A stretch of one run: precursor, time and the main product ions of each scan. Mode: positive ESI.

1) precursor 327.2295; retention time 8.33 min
idx  Product m/z  Height
1  83.083  9.78
2  93.070  9.37
3  95.959  9.09
4  107.085  10.33
5  121.098  7.71
6  124.084  8.54
7  125.067  6.88
8  135.121  10.19
9  140.996  9.50
10  154.966  8.81
11  161.093  7.03
12  165.117  7.03
13  170.114  8.95
14  177.125  8.12
15  189.060  6.88
16  196.139  7.03
17  197.039  7.71
18  201.168  8.26
19  202.866  7.03
20  203.143  8.95
21  209.050  9.37
22  215.888  8.12
23  223.120  8.81
24  231.140  7.03
25  233.901  7.85
26  239.177  10.19
27  250.130  7.71
28  253.153  7.17
29  275.130  10.88
30  279.184  9.50
31  282.134  9.50
32  285.283  11.71
33  304.004  8.95
34  312.074  7.44
35  325.208  12.95
36  327.231  100.00

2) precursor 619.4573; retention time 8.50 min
idx  Product m/z  Height
1  115.077  13.27
2  116.080  15.22
3  117.092  39.11
4  140.068  12.92
5  157.122  19.64
6  175.132  12.74
7  182.966  12.39
8  204.978  23.18
9  248.979  15.58
10  285.971  12.56
11  287.164  13.45
12  287.950  12.74
13  291.933  16.99
14  292.925  18.58
15  293.179  12.74
16  316.168  12.56
17  322.251  12.74
18  331.954  18.93
19  342.220  12.74
20  349.275  18.23
21  351.249  18.76
22  351.956  34.16
23  354.938  13.45
24  373.967  14.16
25  393.968  21.24
26  413.975  20.70
27  448.275  15.75
28  449.291  14.33
29  455.993  42.48
30  475.998  27.78
31  477.996  56.10
32  506.377  15.39
33  540.007  100.00
34  541.016  14.87
35  558.022  32.03
36  617.460  19.47

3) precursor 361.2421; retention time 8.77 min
idx  Product m/z  Height
1  88.049  6.62
2  89.007  7.70
3  95.085  7.81
4  98.062  7.70
5  102.946  6.40
6  104.914  10.63
7  105.001  10.96
8  105.069  6.18
9  109.100  7.05
10  115.021  20.50
11  116.029  6.51
12  119.014  16.70
13  119.033  7.81
14  133.031  9.87
15  135.118  5.75
16  138.995  5.86
17  143.017  100.00
18  144.021  9.00
19  145.013  8.68
20  147.056  6.84
21  149.023  6.29
22  149.957  5.97
23  150.931  6.94
24  158.959  6.18
25  170.107  6.73
26  174.105  8.35
27  175.044  10.63
28  176.069  6.07
29  176.949  7.05
30  205.123  6.51
31  253.202  7.05
32  259.238  7.05
33  300.057  6.18
34  310.805  6.84
35  359.220  6.07
36  361.246  6.29

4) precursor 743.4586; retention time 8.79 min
idx  Product m/z  Height
1  107.085  2.82
2  141.171  2.90
3  160.914  3.19
4  164.951  2.40
5  179.027  2.82
6  185.016  2.52
7  186.948  2.40
8  187.090  2.94
9  189.017  2.48
10  213.157  3.45
11  237.159  2.35
12  244.094  2.65
13  272.788  2.40
14  275.051  2.52
15  284.812  3.03
16  311.884  2.35
17  346.783  2.48
18  351.237  2.40
19  357.201  2.35
20  358.120  2.98
21  372.216  2.56
22  381.297  26.00
23  382.303  17.02
24  383.225  100.00
25  383.294  6.30
26  384.225  24.12
27  385.220  9.58
28  391.063  2.56
29  413.295  2.48
30  428.154  2.60
31  462.374  2.40
32  498.300  2.44
33  535.344  2.40
34  557.329  3.45
35  620.879  2.73
36  670.459  2.52

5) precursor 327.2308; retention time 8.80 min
idx  Product m/z  Height
1  100.080  8.28
2  111.048  9.01
3  115.965  8.07
4  116.070  5.35
5  121.101  7.34
6  149.133  5.35
7  156.017  6.08
8  159.116  7.65
9  160.121  6.40
10  163.146  5.35
11  165.135  5.45
12  173.091  7.13
13  174.994  7.76
14  175.118  6.19
15  175.148  6.29
16  177.160  5.87
17  184.200  6.08
18  190.164  5.35
19  192.907  6.40
20  194.107  5.98
21  199.144  6.29
22  201.185  6.40
23  210.882  5.98
24  215.132  6.08
25  217.887  5.55
26  230.865  6.50
27  232.863  7.44
28  233.907  6.29
29  236.119  7.55
30  240.147  5.45
31  249.248  6.71
32  256.263  6.81
33  263.747  5.98
34  284.294  9.44
35  325.217  9.22
36  327.230  100.00

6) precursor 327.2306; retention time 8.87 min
idx  Product m/z  Height
1  79.056  8.44
2  116.973  9.31
3  128.987  9.06
4  135.116  10.92
5  143.088  8.31
6  151.071  8.19
7  163.146  8.94
8  165.129  6.57
9  177.157  6.82
10  179.144  8.19
11  186.222  8.56
12  187.128  6.82
13  191.102  7.69
14  200.022  6.20
15  201.162  7.20
16  201.190  10.42
17  210.100  6.45
18  220.868  7.69
19  227.069  6.33
20  230.137  6.82
21  239.183  6.82
22  241.226  6.45
23  244.796  6.08
24  245.881  6.57
25  247.912  6.08
26  248.032  7.45
27  256.256  6.33
28  257.145  8.81
29  264.277  7.32
30  267.105  8.44
31  284.128  7.69
32  310.310  6.08
33  311.175  7.07
34  325.210  11.29
35  325.269  6.45
36  327.229  100.00

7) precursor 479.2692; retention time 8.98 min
idx  Product m/z  Height
1  83.086  13.43
2  109.062  8.90
3  116.964  8.09
4  133.085  7.77
5  135.079  11.33
6  151.091  9.39
7  161.136  12.30
8  170.060  13.11
9  173.996  8.74
10  174.910  11.65
11  177.983  8.90
12  185.134  7.77
13  192.062  10.36
14  192.104  7.93
15  221.109  8.58
16  222.180  9.71
17  223.245  11.00
18  234.144  8.42
19  238.155  7.93
20  249.065  13.43
21  251.172  9.87
22  283.053  9.55
23  285.893  9.06
24  291.224  8.90
25  299.196  7.93
26  324.266  9.71
27  338.141  9.06
28  340.262  9.06
29  357.217  8.09
30  373.209  7.93
31  409.305  11.00
32  417.164  7.93
33  432.160  9.71
34  435.290  9.39
35  477.362  11.65
36  479.269  100.00

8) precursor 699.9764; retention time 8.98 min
idx  Product m/z  Height
1  117.089  9.55
2  157.105  12.80
3  184.887  18.38
4  205.108  10.81
5  218.853  12.44
6  236.997  9.92
7  244.162  9.73
8  244.848  11.71
9  290.045  11.35
10  290.153  10.45
11  318.015  10.09
12  318.164  10.99
13  327.228  13.33
14  337.193  13.52
15  339.185  9.73
16  361.306  19.46
17  369.937  11.54
18  371.234  10.09
19  380.237  11.71
20  387.036  10.45
21  412.230  10.99
22  419.360  9.73
23  439.276  10.63
24  447.294  15.32
25  449.293  11.35
26  473.345  10.28
27  482.208  12.07
28  490.397  10.99
29  537.475  10.81
30  543.139  10.99
31  551.085  9.73
32  562.417  9.73
33  565.168  15.14
34  696.660  10.99
35  698.451  10.99
36  699.980  100.00

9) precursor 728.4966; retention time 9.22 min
idx  Product m/z  Height
1  117.093  5.81
2  157.104  6.65
3  175.128  4.97
4  219.901  4.46
5  230.089  5.14
6  233.177  4.63
7  266.108  5.55
8  273.106  4.46
9  276.933  6.06
10  284.174  5.47
11  294.159  5.64
12  301.206  5.47
13  343.264  4.80
14  343.768  8.08
15  349.196  5.55
16  351.257  4.54
17  371.230  6.23
18  372.245  4.63
19  389.243  8.25
20  402.075  4.63
21  427.207  4.71
22  444.721  4.71
23  445.133  5.05
24  448.321  4.97
25  460.327  4.80
26  483.221  5.81
27  505.335  7.24
28  621.417  9.01
29  626.820  5.55
30  653.169  4.88
31  664.193  4.80
32  670.452  4.71
33  686.436  4.80
34  725.552  5.22
35  726.553  4.54
36  728.495  100.00

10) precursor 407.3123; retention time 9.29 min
idx  Product m/z  Height
1  80.987  59.67
2  82.069  69.73
3  110.105  52.93
4  118.063  52.10
5  118.089  43.70
6  122.112  62.21
7  137.058  70.61
8  145.984  48.73
9  146.097  56.30
10  159.116  43.70
11  161.128  57.96
12  177.072  44.53
13  181.121  53.76
14  181.986  53.76
15  188.151  45.39
16  191.170  57.13
17  194.048  46.22
18  208.137  50.44
19  214.260  71.44
20  215.143  52.93
21  217.124  46.22
22  239.186  51.27
23  242.283  92.43
24  248.109  49.58
25  260.201  54.64
26  266.167  45.39
27  269.093  46.22
28  286.801  43.70
29  303.290  47.90
30  315.199  48.73
31  331.211  49.58
32  349.181  99.17
33  360.325  100.00
34  361.320  95.80
35  405.175  49.58
36  405.335  84.86

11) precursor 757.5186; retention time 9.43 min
idx  Product m/z  Height
1  117.092  9.86
2  135.097  4.85
3  145.991  7.94
4  157.124  5.44
5  186.123  5.52
6  190.900  5.27
7  215.140  5.18
8  233.173  6.10
9  239.149  6.27
10  293.188  5.18
11  295.210  4.85
12  313.219  5.85
13  333.203  4.85
14  347.304  5.02
15  353.180  5.27
16  365.132  13.29
17  385.231  6.19
18  394.300  7.78
19  417.302  5.18
20  424.737  6.02
21  427.163  4.93
22  429.161  8.78
23  437.187  5.69
24  447.294  12.12
25  465.334  6.60
26  476.320  7.69
27  477.316  6.60
28  505.335  7.03
29  506.349  8.03
30  548.437  5.35
31  699.384  4.85
32  701.462  5.35
33  738.506  8.86
34  755.454  10.20
35  755.526  6.44
36  757.517  100.00

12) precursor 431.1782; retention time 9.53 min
idx  Product m/z  Height
1  90.978  3.83
2  91.054  8.52
3  95.087  10.26
4  104.110  4.29
5  107.086  5.22
6  111.042  3.42
7  111.146  3.88
8  136.127  3.54
9  138.924  4.06
10  164.987  3.19
11  171.092  3.25
12  173.134  3.31
13  196.865  3.83
14  220.872  3.25
15  221.167  4.75
16  247.014  3.65
17  247.245  3.25
18  251.158  3.25
19  255.054  3.07
20  255.134  3.31
21  262.827  3.42
22  265.129  3.25
23  273.145  3.02
24  274.197  3.31
25  275.063  4.35
26  291.006  2.90
27  323.371  4.06
28  328.229  2.90
29  379.331  3.02
30  388.123  4.17
31  396.802  4.64
32  401.128  3.77
33  415.151  11.07
34  416.147  6.78
35  429.246  3.94
36  431.178  100.00

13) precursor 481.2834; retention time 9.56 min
idx  Product m/z  Height
1  85.029  8.36
2  95.085  10.05
3  131.054  9.79
4  131.127  9.79
5  149.096  6.92
6  158.990  6.79
7  163.150  6.92
8  191.178  9.79
9  203.069  7.18
10  206.111  6.79
11  227.922  7.31
12  228.235  7.70
13  244.195  7.18
14  245.131  9.40
15  279.130  7.70
16  284.834  8.75
17  292.113  8.48
18  295.076  6.79
19  298.102  7.44
20  301.151  9.66
21  311.304  7.70
22  339.235  8.09
23  341.141  7.18
24  349.827  8.62
25  377.031  7.05
26  406.105  8.23
27  411.277  6.79
28  413.064  8.36
29  417.216  7.31
30  421.412  7.70
31  432.068  7.83
32  437.373  6.79
33  466.303  7.44
34  479.334  9.92
35  479.380  7.57
36  481.284  100.00

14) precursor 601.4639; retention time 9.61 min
idx  Product m/z  Height
1  111.112  0.59
2  121.102  0.95
3  123.017  0.96
4  144.069  0.66
5  151.091  0.81
6  171.144  0.64
7  177.112  0.79
8  198.111  0.64
9  211.095  0.65
10  257.193  0.69
11  276.999  0.89
12  284.809  0.73
13  297.958  0.75
14  298.930  0.59
15  301.141  1.87
16  303.245  0.70
17  311.213  0.85
18  313.338  0.62
19  321.238  1.10
20  324.000  0.60
21  324.226  0.60
22  324.362  0.60
23  327.231  1.25
24  371.455  0.64
25  384.193  0.63
26  397.202  0.60
27  400.349  0.67
28  404.245  0.62
29  411.333  0.70
30  413.259  0.68
31  431.362  0.76
32  556.388  0.60
33  589.611  0.62
34  597.864  0.65
35  599.557  0.63
36  601.465  100.00

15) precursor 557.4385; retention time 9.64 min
idx  Product m/z  Height
1  468.990  0.51
2  557.438  100.00

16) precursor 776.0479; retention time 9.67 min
idx  Product m/z  Height
1  99.081  19.38
2  105.037  18.96
3  108.084  17.86
4  115.075  50.98
5  117.091  100.00
6  157.106  19.82
7  175.132  77.54
8  186.124  22.22
9  215.140  18.08
10  233.174  32.03
11  255.151  18.74
12  264.182  26.15
13  291.216  22.66
14  292.219  23.54
15  331.210  23.10
16  371.238  25.71
17  389.251  50.78
18  390.256  18.96
19  443.262  19.18
20  445.280  32.89
21  447.292  74.07
22  448.300  23.54
23  475.170  18.08
24  505.334  64.50
25  506.341  29.64
26  561.360  18.52
27  563.371  70.36
28  619.395  29.64
29  621.426  36.82
30  623.420  22.66
31  677.443  32.47
32  679.456  35.94
33  680.451  27.88
34  735.472  19.38
35  737.493  34.64
36  738.500  27.03

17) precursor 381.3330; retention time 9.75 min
idx  Product m/z  Height
1  77.038  6.76
2  81.071  7.28
3  97.101  6.24
4  111.081  5.29
5  121.102  6.32
6  133.060  4.77
7  148.112  5.11
8  153.145  6.59
9  161.160  6.50
10  163.153  4.33
11  179.985  5.98
12  197.133  6.41
13  197.943  4.94
14  203.193  4.77
15  205.119  4.85
16  212.240  5.37
17  214.254  5.03
18  231.139  5.72
19  240.263  5.11
20  241.169  5.03
21  242.134  4.85
22  244.210  4.77
23  248.096  5.29
24  260.136  5.46
25  277.124  4.59
26  282.277  4.51
27  283.179  4.33
28  301.209  4.59
29  311.209  4.85
30  321.314  7.10
31  327.200  5.72
32  336.287  4.42
33  344.225  5.20
34  355.082  6.67
35  357.017  5.37
36  381.334  100.00

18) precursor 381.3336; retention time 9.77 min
idx  Product m/z  Height
1  109.101  7.67
2  119.088  7.08
3  126.972  7.47
4  135.078  6.10
5  135.115  11.41
6  147.115  6.00
7  149.096  6.00
8  151.156  5.90
9  177.162  7.77
10  179.178  10.82
11  184.898  6.10
12  189.161  11.41
13  191.187  7.37
14  194.153  8.45
15  195.168  6.29
16  198.186  6.68
17  199.111  5.70
18  214.246  7.97
19  215.176  6.10
20  221.061  5.80
21  233.168  6.29
22  249.165  6.00
23  279.243  6.29
24  282.140  5.70
25  284.824  6.20
26  303.300  5.80
27  318.099  5.70
28  321.314  6.20
29  338.345  8.56
30  339.334  7.57
31  340.877  5.70
32  343.219  7.18
33  345.303  5.90
34  375.746  6.88
35  379.334  6.68
36  381.333  100.00

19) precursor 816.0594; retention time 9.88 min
idx  Product m/z  Height
1  115.074  6.57
2  117.092  13.64
3  118.091  3.70
4  164.078  3.20
5  175.135  12.81
6  186.124  3.42
7  211.100  3.20
8  215.163  6.46
9  233.177  3.37
10  262.041  3.64
11  273.183  3.37
12  309.294  3.37
13  311.160  3.48
14  313.191  3.81
15  331.207  5.74
16  352.252  3.42
17  354.172  3.31
18  371.232  4.08
19  389.253  11.37
20  395.237  3.20
21  447.293  6.73
22  448.293  3.42
23  460.262  3.20
24  469.326  3.59
25  505.341  4.58
26  521.310  3.26
27  563.368  8.67
28  585.909  3.75
29  621.419  4.64
30  677.489  3.86
31  679.454  7.40
32  795.544  5.30
33  806.713  3.97
34  808.008  3.26
35  814.539  9.83
36  816.061  100.00

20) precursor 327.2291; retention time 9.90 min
idx  Product m/z  Height
1  85.034  8.16
2  110.104  7.04
3  115.968  6.68
4  122.105  7.91
5  131.102  6.68
6  136.124  8.78
7  145.063  7.29
8  149.030  7.42
9  159.108  6.80
10  173.045  8.53
11  176.873  6.80
12  183.119  7.17
13  188.129  6.68
14  189.098  8.28
15  202.859  7.91
16  209.993  7.67
17  210.881  13.60
18  220.866  7.91
19  230.882  6.80
20  233.857  9.89
21  233.900  7.04
22  236.907  6.68
23  239.090  6.68
24  243.183  7.79
25  251.905  6.80
26  255.095  14.95
27  256.890  8.28
28  259.070  6.80
29  263.275  7.04
30  271.203  7.29
31  273.230  8.16
32  285.300  7.29
33  325.215  21.39
34  325.246  7.29
35  325.340  10.88
36  327.229  100.00

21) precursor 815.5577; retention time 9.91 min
idx  Product m/z  Height
1  87.042  2.16
2  99.082  1.96
3  101.098  2.32
4  103.079  2.78
5  115.078  2.09
6  117.092  2.94
7  157.099  2.32
8  157.122  5.20
9  175.130  5.29
10  186.125  5.69
11  215.140  5.20
12  313.198  2.19
13  351.361  2.03
14  389.244  6.73
15  411.151  1.93
16  418.821  2.29
17  429.273  2.16
18  441.305  2.22
19  447.292  5.88
20  448.286  2.03
21  487.331  1.93
22  505.332  4.21
23  561.364  3.66
24  563.380  4.28
25  564.383  2.48
26  621.410  4.21
27  622.420  2.58
28  679.456  2.68
29  680.462  1.96
30  737.492  3.82
31  738.513  2.58
32  752.949  2.45
33  794.077  1.99
34  795.528  2.97
35  796.541  2.91
36  815.555  100.00

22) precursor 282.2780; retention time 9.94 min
idx  Product m/z  Height
1  99.044  42.53
2  106.067  43.68
3  107.086  79.30
4  109.103  81.05
5  111.114  41.94
6  115.964  49.41
7  117.963  39.09
8  119.085  47.12
9  131.083  55.76
10  145.101  100.00
11  149.020  99.41
12  150.025  56.88
13  150.142  41.38
14  152.057  48.27
15  161.101  39.09
16  161.120  48.27
17  161.138  47.12
18  167.091  56.30
19  174.862  41.38
20  183.113  39.65
21  187.143  40.80
22  191.143  39.65
23  192.874  45.97
24  196.087  41.94
25  197.091  38.50
26  199.151  43.12
27  201.124  59.77
28  202.871  43.68
29  203.882  42.53
30  215.890  87.35
31  233.900  44.82
32  240.272  44.82
33  255.172  55.76
34  257.243  45.97
35  265.192  54.59
36  282.280  63.77

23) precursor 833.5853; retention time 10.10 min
idx  Product m/z  Height
1  87.044  23.99
2  99.081  28.30
3  115.074  28.78
4  117.091  96.39
5  157.105  35.50
6  157.122  61.38
7  175.133  85.16
8  186.121  68.85
9  208.977  19.42
10  231.158  21.83
11  233.173  70.75
12  244.165  23.02
13  255.157  24.69
14  289.195  22.06
15  291.211  30.69
16  313.199  46.75
17  321.242  30.22
18  331.206  25.66
19  371.240  28.05
20  372.241  21.11
21  389.246  100.00
22  395.350  20.14
23  407.300  18.70
24  445.271  29.74
25  447.292  36.69
26  503.321  34.77
27  505.334  100.00
28  506.345  29.74
29  563.374  67.63
30  621.418  44.36
31  622.426  22.78
32  677.445  22.55
33  679.459  61.13
34  680.461  23.50
35  737.498  51.56
36  738.503  19.19

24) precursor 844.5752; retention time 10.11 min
idx  Product m/z  Height
1  79.059  3.09
2  86.095  3.80
3  87.040  2.94
4  115.076  4.37
5  117.092  2.99
6  157.101  5.61
7  175.130  6.18
8  186.122  3.18
9  190.903  3.09
10  215.145  3.56
11  233.176  4.04
12  235.172  2.99
13  244.167  3.37
14  284.815  3.80
15  291.217  4.80
16  302.736  3.28
17  325.218  3.47
18  339.945  2.99
19  349.262  3.99
20  351.252  4.13
21  359.029  3.42
22  371.238  3.18
23  389.245  8.60
24  390.247  3.33
25  409.327  3.18
26  447.290  10.93
27  505.335  6.27
28  506.326  3.28
29  561.415  3.99
30  563.366  6.18
31  567.384  3.47
32  621.422  3.89
33  675.445  3.13
34  737.501  4.66
35  797.592  3.28
36  844.578  100.00

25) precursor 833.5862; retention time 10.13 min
idx  Product m/z  Height
1  115.073  22.41
2  117.091  78.91
3  137.110  27.69
4  157.121  51.22
5  159.137  22.22
6  166.126  25.24
7  175.132  100.00
8  176.134  18.26
9  186.124  72.90
10  197.114  32.01
11  215.147  32.01
12  233.177  64.40
13  244.166  26.56
14  291.221  30.88
15  313.199  28.44
16  331.210  36.91
17  367.274  20.90
18  389.249  83.59
19  390.258  27.12
20  445.279  18.08
21  447.293  94.34
22  448.295  25.24
23  505.332  68.95
24  563.374  85.11
25  564.382  48.39
26  619.406  24.85
27  621.413  58.01
28  622.415  26.37
29  679.455  59.52
30  680.461  23.35
31  719.499  31.08
32  735.482  20.15
33  737.497  42.38
34  738.504  28.25
35  795.539  38.23
36  796.540  30.32

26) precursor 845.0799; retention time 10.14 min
idx  Product m/z  Height
1  117.090  5.12
2  133.094  2.13
3  175.132  2.70
4  177.115  3.63
5  177.143  3.69
6  184.890  2.29
7  185.117  2.10
8  186.133  2.89
9  233.176  4.04
10  284.811  2.93
11  291.216  2.61
12  293.214  2.67
13  313.204  3.43
14  332.212  3.37
15  354.239  2.19
16  371.233  2.35
17  373.226  3.15
18  389.251  6.68
19  404.947  2.13
20  447.287  5.94
21  505.333  9.73
22  506.339  2.42
23  563.378  4.01
24  564.384  2.67
25  621.417  2.48
26  622.435  4.26
27  657.409  2.16
28  679.454  6.58
29  680.459  2.77
30  735.479  2.35
31  737.497  2.61
32  738.500  2.70
33  795.536  2.86
34  842.510  2.32
35  843.566  8.01
36  845.078  100.00

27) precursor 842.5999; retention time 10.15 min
idx  Product m/z  Height
1  115.075  39.50
2  117.094  68.70
3  157.102  28.56
4  174.127  20.97
5  175.135  49.54
6  179.031  19.46
7  186.123  51.37
8  196.870  22.79
9  233.171  27.34
10  313.195  28.88
11  314.214  21.89
12  316.017  20.06
13  322.252  24.32
14  389.253  40.72
15  390.247  20.97
16  393.300  19.46
17  429.285  29.49
18  445.276  21.28
19  445.331  24.93
20  447.289  57.47
21  505.333  49.54
22  563.369  100.00
23  564.378  19.75
24  598.460  20.36
25  619.419  19.15
26  621.413  41.04
27  622.411  22.50
28  673.335  20.06
29  679.458  41.65
30  680.461  24.93
31  702.471  19.15
32  719.485  19.15
33  737.486  38.31
34  738.509  22.50
35  747.080  20.97
36  840.037  20.97

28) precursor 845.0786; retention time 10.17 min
idx  Product m/z  Height
1  100.081  2.70
2  116.078  2.55
3  117.090  3.57
4  157.100  4.18
5  157.126  4.37
6  176.134  2.43
7  186.120  6.88
8  215.145  3.08
9  223.122  2.47
10  233.173  2.55
11  272.173  3.15
12  314.200  2.96
13  327.199  2.51
14  331.201  2.74
15  349.228  2.85
16  352.147  2.85
17  387.236  2.74
18  389.252  5.36
19  390.265  2.66
20  406.317  3.80
21  429.278  3.42
22  447.289  5.62
23  473.152  3.19
24  505.337  6.23
25  506.336  4.30
26  563.372  4.52
27  564.375  3.91
28  621.412  6.38
29  679.464  3.34
30  737.498  4.07
31  795.535  2.51
32  797.525  2.62
33  836.630  2.96
34  843.508  4.63
35  843.568  7.72
36  845.081  100.00

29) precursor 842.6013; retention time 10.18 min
idx  Product m/z  Height
1  115.074  52.98
2  117.093  50.44
3  157.103  31.62
4  158.127  31.20
5  175.131  77.78
6  177.120  33.33
7  186.121  47.85
8  190.901  28.64
9  215.148  42.31
10  231.159  30.35
11  233.167  27.78
12  244.160  38.04
13  244.185  30.76
14  253.187  35.47
15  273.187  27.78
16  331.209  72.66
17  369.222  34.18
18  387.229  29.91
19  389.252  96.58
20  391.179  28.64
21  398.866  36.33
22  447.291  93.99
23  505.330  88.87
24  506.335  56.40
25  563.367  100.00
26  564.370  39.31
27  565.377  28.64
28  621.003  29.49
29  621.419  44.87
30  622.414  34.62
31  679.450  56.40
32  680.465  40.60
33  737.494  45.29
34  738.494  64.11
35  795.534  48.29
36  796.523  40.60

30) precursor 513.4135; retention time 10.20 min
idx  Product m/z  Height
1  88.074  3.05
2  155.077  3.27
3  155.957  3.99
4  163.147  3.55
5  179.183  3.66
6  209.883  3.99
7  233.204  3.77
8  243.962  3.38
9  256.266  7.04
10  257.260  4.60
11  281.119  3.16
12  283.261  11.36
13  284.259  3.27
14  285.264  3.44
15  297.217  3.71
16  299.196  3.55
17  301.972  3.21
18  318.786  9.81
19  319.795  7.04
20  327.153  3.66
21  329.169  3.71
22  329.930  3.16
23  341.148  3.49
24  343.220  4.65
25  344.269  3.32
26  361.787  3.05
27  363.790  4.21
28  381.807  6.93
29  397.276  3.16
30  399.105  3.16
31  426.797  4.10
32  431.167  3.93
33  455.048  4.71
34  469.335  4.38
35  511.228  3.27
36  513.410  100.00

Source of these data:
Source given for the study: environmental samples
Mass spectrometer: maXis
Preparation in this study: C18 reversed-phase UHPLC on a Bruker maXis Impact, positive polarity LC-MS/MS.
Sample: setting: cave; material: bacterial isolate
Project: Cave Bacteria Metabolic Profiling
